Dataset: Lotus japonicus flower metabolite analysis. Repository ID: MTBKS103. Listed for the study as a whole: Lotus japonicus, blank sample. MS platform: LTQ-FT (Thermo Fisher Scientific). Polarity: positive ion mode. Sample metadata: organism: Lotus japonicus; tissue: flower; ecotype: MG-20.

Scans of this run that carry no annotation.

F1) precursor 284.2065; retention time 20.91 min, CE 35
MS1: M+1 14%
239.092 100
240.222 7

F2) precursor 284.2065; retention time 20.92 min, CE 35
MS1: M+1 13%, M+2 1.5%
239.104 100
240.208 8

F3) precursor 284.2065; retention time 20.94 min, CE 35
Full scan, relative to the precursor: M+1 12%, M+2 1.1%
239.149 100
240.206 8

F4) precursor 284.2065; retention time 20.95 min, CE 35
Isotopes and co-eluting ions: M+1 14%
239.115 100
240.227 8

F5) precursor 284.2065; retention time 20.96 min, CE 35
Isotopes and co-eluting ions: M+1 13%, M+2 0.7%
239.126 100
240.137 7

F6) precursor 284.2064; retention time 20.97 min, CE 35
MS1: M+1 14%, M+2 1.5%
239.140 100
240.106 8

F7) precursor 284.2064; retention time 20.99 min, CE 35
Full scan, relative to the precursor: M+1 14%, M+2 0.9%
239.121 100
240.202 9

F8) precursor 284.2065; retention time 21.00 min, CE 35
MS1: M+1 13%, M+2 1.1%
239.111 100
240.184 8

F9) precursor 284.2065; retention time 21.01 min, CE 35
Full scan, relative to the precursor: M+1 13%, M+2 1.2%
239.104 100
240.220 6

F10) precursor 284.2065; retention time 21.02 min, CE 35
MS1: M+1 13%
239.080 100
240.199 7

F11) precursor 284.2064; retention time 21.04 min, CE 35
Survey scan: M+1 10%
239.075 100
240.081 8

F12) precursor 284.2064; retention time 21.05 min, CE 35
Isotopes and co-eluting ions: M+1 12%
239.137 100
240.126 8

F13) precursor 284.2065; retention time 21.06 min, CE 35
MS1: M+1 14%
239.117 100
240.110 8

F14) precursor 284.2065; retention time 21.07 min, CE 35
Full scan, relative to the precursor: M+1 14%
239.081 100
240.184 7

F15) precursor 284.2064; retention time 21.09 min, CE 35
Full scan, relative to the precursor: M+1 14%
239.095 100
240.099 8

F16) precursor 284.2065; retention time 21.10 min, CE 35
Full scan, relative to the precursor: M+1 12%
239.081 100
240.077 8

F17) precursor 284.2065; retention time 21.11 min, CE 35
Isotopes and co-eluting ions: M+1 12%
239.121 100
240.171 9

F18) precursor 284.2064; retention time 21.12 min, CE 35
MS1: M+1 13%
239.137 100
240.200 7

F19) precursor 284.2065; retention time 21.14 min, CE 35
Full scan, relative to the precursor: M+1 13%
239.068 100
240.170 8

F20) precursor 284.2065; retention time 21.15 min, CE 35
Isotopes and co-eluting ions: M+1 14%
239.089 100
240.122 7

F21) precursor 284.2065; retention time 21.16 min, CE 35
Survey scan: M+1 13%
239.110 100
240.201 8

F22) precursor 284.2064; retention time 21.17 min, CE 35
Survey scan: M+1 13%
239.134 100
240.204 7

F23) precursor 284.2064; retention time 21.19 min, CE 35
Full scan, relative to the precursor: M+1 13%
239.058 100
240.110 8

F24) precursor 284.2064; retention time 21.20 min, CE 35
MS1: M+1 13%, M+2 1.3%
239.084 100
240.209 8

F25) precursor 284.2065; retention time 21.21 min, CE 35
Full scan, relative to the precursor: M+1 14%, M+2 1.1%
239.076 100
240.094 8

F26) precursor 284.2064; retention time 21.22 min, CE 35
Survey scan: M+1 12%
239.079 100
240.095 8

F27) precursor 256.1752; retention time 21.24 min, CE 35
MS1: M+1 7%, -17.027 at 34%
239.131 100

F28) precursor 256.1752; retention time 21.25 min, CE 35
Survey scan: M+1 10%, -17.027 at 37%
239.082 100

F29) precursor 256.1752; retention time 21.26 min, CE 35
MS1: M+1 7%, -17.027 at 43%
239.112 100

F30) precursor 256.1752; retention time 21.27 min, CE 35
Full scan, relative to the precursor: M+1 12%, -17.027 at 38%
239.151 100

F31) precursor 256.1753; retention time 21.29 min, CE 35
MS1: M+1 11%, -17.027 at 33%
239.132 100

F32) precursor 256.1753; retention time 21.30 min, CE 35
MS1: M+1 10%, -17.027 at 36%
239.083 100

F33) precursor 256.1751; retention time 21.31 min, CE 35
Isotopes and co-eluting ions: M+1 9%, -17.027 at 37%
239.132 100

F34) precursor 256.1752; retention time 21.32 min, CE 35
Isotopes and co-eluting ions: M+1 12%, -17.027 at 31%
239.105 100

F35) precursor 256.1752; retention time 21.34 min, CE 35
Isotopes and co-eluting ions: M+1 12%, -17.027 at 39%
239.084 100

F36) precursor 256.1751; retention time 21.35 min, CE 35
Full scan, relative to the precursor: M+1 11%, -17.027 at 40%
239.091 100

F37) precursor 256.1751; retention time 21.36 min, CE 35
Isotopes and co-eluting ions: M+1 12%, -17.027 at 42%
239.164 100

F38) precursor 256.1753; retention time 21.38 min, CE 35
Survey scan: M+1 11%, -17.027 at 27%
239.134 100

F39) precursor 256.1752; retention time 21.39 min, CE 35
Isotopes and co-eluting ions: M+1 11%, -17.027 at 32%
239.094 100

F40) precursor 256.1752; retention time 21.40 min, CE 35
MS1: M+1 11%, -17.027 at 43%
239.085 100

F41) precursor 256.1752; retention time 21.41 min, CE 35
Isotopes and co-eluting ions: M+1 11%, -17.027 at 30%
239.103 100

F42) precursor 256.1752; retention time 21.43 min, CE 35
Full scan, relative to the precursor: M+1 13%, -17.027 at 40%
239.090 100

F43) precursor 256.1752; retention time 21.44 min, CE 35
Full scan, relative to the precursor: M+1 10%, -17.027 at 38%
239.136 100

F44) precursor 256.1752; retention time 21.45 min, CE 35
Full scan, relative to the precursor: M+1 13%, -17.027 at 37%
239.141 100

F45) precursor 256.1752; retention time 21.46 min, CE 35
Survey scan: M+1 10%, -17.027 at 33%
239.106 100

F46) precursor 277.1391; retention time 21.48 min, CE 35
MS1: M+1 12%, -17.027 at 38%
98.056 26
145.099 17
162.894 37
180.074 74
181.150 4
234.776 12
261.193 44
262.118 100
263.199 9

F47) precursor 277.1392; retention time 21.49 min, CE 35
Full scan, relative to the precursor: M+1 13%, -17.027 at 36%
98.074 17
144.994 17
163.003 30
180.089 76
181.167 4
234.793 12
261.068 33
262.110 100
263.167 9

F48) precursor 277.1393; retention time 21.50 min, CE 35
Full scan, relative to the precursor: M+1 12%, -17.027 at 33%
98.075 10
99.123 8
144.894 16
163.009 32
180.157 86
181.119 4
234.890 12
261.156 20
262.103 100
263.215 7

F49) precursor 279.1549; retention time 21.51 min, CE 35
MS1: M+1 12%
145.086 19
162.924 40
180.030 87
181.097 5
234.882 12
261.090 22
262.120 100
263.229 10

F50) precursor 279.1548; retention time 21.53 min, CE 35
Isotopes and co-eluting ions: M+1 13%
98.085 7
99.059 5
145.094 18
163.010 39
180.075 79
234.750 12
261.237 18
262.129 100
263.197 7

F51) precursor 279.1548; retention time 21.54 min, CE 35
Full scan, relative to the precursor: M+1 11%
144.980 19
162.948 42
180.044 88
181.182 4
234.844 18
261.276 11
262.179 100
263.269 10

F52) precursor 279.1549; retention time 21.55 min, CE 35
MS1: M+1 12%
145.063 18
162.971 36
180.032 95
181.068 4
234.834 15
261.212 11
262.117 100
263.087 10

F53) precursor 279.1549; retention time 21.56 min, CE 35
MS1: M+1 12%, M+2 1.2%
145.003 20
163.165 30
180.027 100
181.129 5
234.838 19
262.139 82
263.221 10

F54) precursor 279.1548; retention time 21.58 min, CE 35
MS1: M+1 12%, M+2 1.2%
145.177 17
162.827 35
180.078 84
234.822 14
262.063 100
263.095 10

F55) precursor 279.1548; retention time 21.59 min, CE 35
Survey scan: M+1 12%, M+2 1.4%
145.082 18
162.981 38
180.069 78
234.749 14
262.102 100
263.123 9

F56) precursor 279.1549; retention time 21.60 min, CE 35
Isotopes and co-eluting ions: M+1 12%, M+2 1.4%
145.086 14
162.992 36
180.150 75
234.925 10
262.067 100
263.123 11

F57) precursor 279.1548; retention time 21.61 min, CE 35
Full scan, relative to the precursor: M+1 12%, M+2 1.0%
145.157 17
162.917 37
180.090 78
235.081 10
262.048 100
263.183 10

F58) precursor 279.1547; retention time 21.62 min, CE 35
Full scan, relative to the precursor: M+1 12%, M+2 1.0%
144.988 20
163.168 29
180.032 83
234.787 13
262.102 100
263.219 11

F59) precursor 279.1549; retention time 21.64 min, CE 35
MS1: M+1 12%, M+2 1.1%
145.066 17
162.950 40
180.156 77
181.202 4
234.750 16
262.110 100
263.149 11

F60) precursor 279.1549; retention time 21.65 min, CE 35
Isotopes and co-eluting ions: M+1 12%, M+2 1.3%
145.073 19
162.921 37
180.070 79
234.821 17
262.082 100
263.198 10

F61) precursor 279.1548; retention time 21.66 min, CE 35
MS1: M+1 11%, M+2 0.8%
145.037 19
162.890 37
180.145 73
181.170 4
234.733 14
262.058 100
263.105 8

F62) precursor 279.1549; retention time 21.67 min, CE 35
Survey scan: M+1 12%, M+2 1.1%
145.019 17
162.980 38
180.175 82
234.867 15
262.066 100
263.084 9

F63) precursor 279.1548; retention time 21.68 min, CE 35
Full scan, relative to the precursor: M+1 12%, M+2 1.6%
145.005 16
162.933 36
180.093 79
181.192 5
234.986 12
262.072 100
263.217 11

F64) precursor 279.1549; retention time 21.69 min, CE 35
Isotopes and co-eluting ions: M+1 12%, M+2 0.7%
144.984 20
162.886 41
180.134 86
181.071 4
234.817 17
262.019 100
263.035 12

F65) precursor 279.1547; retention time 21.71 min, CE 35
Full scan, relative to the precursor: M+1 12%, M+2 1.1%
144.971 19
162.920 44
180.057 83
181.140 5
234.991 10
262.050 100
263.151 12

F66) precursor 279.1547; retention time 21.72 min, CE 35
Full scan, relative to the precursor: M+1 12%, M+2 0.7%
144.963 19
162.916 35
180.059 70
234.836 12
262.058 100
263.058 9

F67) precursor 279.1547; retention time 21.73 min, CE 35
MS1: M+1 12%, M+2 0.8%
144.942 18
163.001 35
180.041 69
181.134 4
234.745 14
262.092 100
263.240 9

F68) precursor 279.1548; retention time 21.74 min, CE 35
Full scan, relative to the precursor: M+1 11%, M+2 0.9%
145.059 19
163.020 44
180.028 85
181.191 4
234.783 16
262.077 100
263.175 11

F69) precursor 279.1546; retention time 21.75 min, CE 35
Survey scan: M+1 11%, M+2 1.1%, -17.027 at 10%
144.955 18
162.870 36
180.056 80
234.777 15
262.099 100
263.183 7

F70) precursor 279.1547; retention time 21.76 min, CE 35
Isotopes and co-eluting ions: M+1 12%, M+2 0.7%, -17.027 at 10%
145.055 16
162.881 38
180.093 76
234.786 13
262.058 100
263.186 8

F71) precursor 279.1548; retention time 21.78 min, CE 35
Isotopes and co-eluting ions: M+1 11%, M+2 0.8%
144.996 17
162.870 42
180.046 75
234.920 12
262.049 100
263.099 10

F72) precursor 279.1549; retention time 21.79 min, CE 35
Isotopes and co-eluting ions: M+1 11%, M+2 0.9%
145.065 17
163.026 35
180.024 82
234.782 17
262.096 100
263.178 10

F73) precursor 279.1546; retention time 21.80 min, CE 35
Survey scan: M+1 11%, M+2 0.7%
145.064 17
162.915 38
180.053 77
235.006 11
262.076 100
263.194 9

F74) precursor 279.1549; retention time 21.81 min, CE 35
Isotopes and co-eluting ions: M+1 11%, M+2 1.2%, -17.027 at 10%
145.078 20
162.934 38
180.156 82
235.046 10
262.128 100
263.194 11

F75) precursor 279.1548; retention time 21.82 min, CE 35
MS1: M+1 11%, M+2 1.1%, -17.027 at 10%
145.013 16
162.881 33
180.091 72
234.845 14
262.058 100
263.099 9

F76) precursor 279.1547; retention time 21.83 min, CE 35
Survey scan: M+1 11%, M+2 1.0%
126.980 5
145.020 18
162.962 38
180.038 74
234.850 12
262.058 100
263.149 11

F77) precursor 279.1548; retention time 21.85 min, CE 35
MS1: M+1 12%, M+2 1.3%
144.961 18
163.090 36
180.049 78
234.783 16
262.090 100
263.165 9

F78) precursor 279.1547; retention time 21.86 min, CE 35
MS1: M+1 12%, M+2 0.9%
145.072 17
163.107 29
180.126 75
181.117 4
234.827 12
262.086 100
263.197 9

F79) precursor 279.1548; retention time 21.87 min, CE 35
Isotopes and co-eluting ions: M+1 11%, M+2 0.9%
144.965 19
163.004 47
180.008 91
234.780 19
262.110 100
263.200 13

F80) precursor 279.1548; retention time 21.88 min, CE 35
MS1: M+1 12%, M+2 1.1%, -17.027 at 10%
145.022 20
163.066 38
180.083 95
181.140 5
234.745 15
262.103 100
263.059 10

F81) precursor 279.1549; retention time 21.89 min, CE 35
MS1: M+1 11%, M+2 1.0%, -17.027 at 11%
145.020 14
163.061 30
180.052 74
234.926 12
262.062 100
263.036 9

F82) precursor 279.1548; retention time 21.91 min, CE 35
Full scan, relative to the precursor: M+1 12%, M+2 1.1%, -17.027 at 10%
145.053 18
162.913 37
180.027 79
234.866 12
262.072 100
263.069 9

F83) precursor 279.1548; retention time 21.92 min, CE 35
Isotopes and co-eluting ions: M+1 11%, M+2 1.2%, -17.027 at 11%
145.067 20
163.038 29
180.112 76
262.112 100
263.165 10

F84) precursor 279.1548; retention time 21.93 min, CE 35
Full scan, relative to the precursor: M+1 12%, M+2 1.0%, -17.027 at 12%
145.177 15
162.877 44
180.125 81
181.042 5
234.841 16
262.191 100
263.200 9

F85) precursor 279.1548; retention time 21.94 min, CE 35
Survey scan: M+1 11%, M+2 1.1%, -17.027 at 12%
144.954 23
163.007 37
180.118 84
181.127 6
234.782 13
262.082 100
263.183 11

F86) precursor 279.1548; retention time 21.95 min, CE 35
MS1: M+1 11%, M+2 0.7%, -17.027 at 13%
127.009 4
145.073 18
162.856 44
180.130 83
181.171 5
234.816 14
262.106 100
263.227 9

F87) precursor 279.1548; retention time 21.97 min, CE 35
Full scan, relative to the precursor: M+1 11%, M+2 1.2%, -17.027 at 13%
145.093 19
162.893 46
180.079 81
181.124 4
234.903 11
262.037 100
263.170 8

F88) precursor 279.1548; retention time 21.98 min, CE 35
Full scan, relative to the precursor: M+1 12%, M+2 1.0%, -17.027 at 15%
144.991 16
162.951 33
180.018 78
234.912 15
262.057 100
263.225 9

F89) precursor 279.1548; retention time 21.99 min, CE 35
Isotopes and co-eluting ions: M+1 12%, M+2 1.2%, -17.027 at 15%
145.083 18
163.131 32
180.146 72
234.820 16
262.102 100
263.190 8

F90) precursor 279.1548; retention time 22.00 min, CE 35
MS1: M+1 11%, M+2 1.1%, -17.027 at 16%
145.004 21
163.159 25
180.052 89
181.176 5
234.871 14
262.103 100
263.100 8

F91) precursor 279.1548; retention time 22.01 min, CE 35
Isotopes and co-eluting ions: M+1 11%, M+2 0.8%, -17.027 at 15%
145.034 16
163.006 33
180.080 85
234.783 16
262.062 100
263.217 11
